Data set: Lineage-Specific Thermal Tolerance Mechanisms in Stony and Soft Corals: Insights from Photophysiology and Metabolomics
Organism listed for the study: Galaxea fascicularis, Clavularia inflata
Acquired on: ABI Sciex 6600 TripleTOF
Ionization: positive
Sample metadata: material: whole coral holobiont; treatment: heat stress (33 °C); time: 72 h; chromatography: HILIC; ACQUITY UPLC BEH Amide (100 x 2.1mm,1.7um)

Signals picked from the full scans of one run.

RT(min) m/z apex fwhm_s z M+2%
1.51 540.478 2.0e6 7 - -
1.51 682.562 1.9e6 17 - -
1.51 768.554 1.8e6 15 - -
1.51 163.123 1.6e6 49 - -
1.51 800.477 1.4e6 9 - -
1.51 89.619 1.3e6 24 - -
1.51 192.124 1.1e6 7 - -
1.51 191.104 1.1e6 9 - -
1.51 176.082 1.0e6 28 - -
1.51 344.228 9.3e5 4 - -
1.51 761.541 9.1e5 5 - -
1.51 191.093 8.9e5 10 - -
1.51 73.040 8.6e5 18 - -
1.53 125.082 8.6e6 65 - -
1.53 822.586 4.5e6 29 - -
1.53 85.511 1.7e6 30 - -
1.53 152.118 1.6e6 75 - -
1.53 215.129 1.4e6 40 - -
1.53 165.139 1.3e6 52 - -
1.53 215.104 1.2e6 67 - -
1.53 955.548 8.7e5 5 - -
1.53 239.104 8.1e5 3 - -
1.54 110.071 1.3e7 47 - -
1.54 800.506 3.6e6 34 - -
1.54 85.399 3.3e6 7 - -
1.54 137.107 2.9e6 86 - -
1.54 158.071 2.0e6 36 - -
1.54 756.586 1.9e6 72 - -
1.54 791.576 1.3e6 30 - -
1.54 905.596 1.1e6 26 - -
1.54 607.436 1.0e6 14 - -
1.54 327.201 1.0e6 5 - -
1.54 141.102 1.0e6 28 - -
1.55 151.123 2.7e6 75 - -
1.55 804.551 2.6e6 33 1 -
1.55 146.071 1.3e6 59 - -
1.55 71.060 8.6e5 11 - -
1.56 406.353 5.6e6 9 1 -
1.56 89.179 2.6e6 13 - -
1.56 86.953 2.5e6 13 - -
1.56 202.109 1.7e6 76 - -
1.56 139.123 1.6e6 9 - -
1.56 798.591 1.6e6 26 - -
1.56 113.107 1.5e6 23 - -
1.56 262.180 8.9e5 6 - -
1.57 84.056 8.8e6 52 - -
1.57 975.586 3.7e6 25 - -
1.57 801.509 2.1e6 33 - -
1.57 87.064 1.1e6 38 - -
1.58 262.238 5.8e6 4 - -
1.58 147.092 2.1e6 77 - -
1.58 809.626 1.4e6 41 - -
1.58 359.258 1.0e6 29 - -
1.58 101.107 9.9e5 11 - -
1.59 139.098 2.9e6 80 - -
1.59 114.066 2.8e6 80 - -
1.59 166.098 2.1e6 71 - -
1.59 140.093 2.0e6 74 - -
1.59 306.264 1.2e6 8 - -
1.59 335.258 1.1e6 13 - -
1.59 363.253 8.9e5 4 - -
1.60 96.056 1.0e7 51 - -
1.60 800.681 3.5e6 22 - -
1.60 800.701 3.4e6 35 - -
1.60 633.451 1.2e6 22 - -
1.60 142.097 1.1e6 14 - -
1.60 876.604 9.9e5 7 - -
1.60 515.319 9.4e5 7 - -
1.61 134.071 5.2e6 100 - -
1.61 973.572 3.4e6 25 - -
1.61 947.556 2.1e6 28 - -
1.61 261.221 1.2e6 11 - -
1.61 229.120 9.2e5 9 - -
1.61 337.274 8.4e5 9 - -
1.62 275.201 3.5e6 8 1 -
1.62 89.179 2.6e6 5 - -
1.62 125.107 2.1e6 73 - -
1.62 887.553 1.3e6 19 - -
1.62 979.539 1.2e6 17 - -
1.62 757.594 1.0e6 18 - -
1.62 331.284 9.2e5 7 - -
1.62 542.332 9.1e5 7 - -
1.62 281.107 8.7e5 4 - -
1.62 314.277 8.5e5 10 - -
1.62 187.123 8.3e5 15 - -
1.63 495.295 1.7e6 12 - -
1.63 198.103 1.2e6 30 - -
1.63 130.061 1.1e6 40 - -
1.63 759.482 1.0e6 5 - -
1.63 189.088 8.8e5 9 - -
1.63 238.109 8.7e5 15 - -
1.63 134.096 8.3e5 5 - -
1.65 88.954 3.9e6 32 - -
1.65 800.528 3.6e6 17 - -
1.65 122.097 3.0e6 81 - -
1.65 284.295 2.8e6 20 - -
1.65 741.562 2.7e6 28 - -
1.65 230.088 2.7e6 7 - -
1.65 260.209 1.4e6 10 - -
1.65 170.071 8.4e5 15 - -
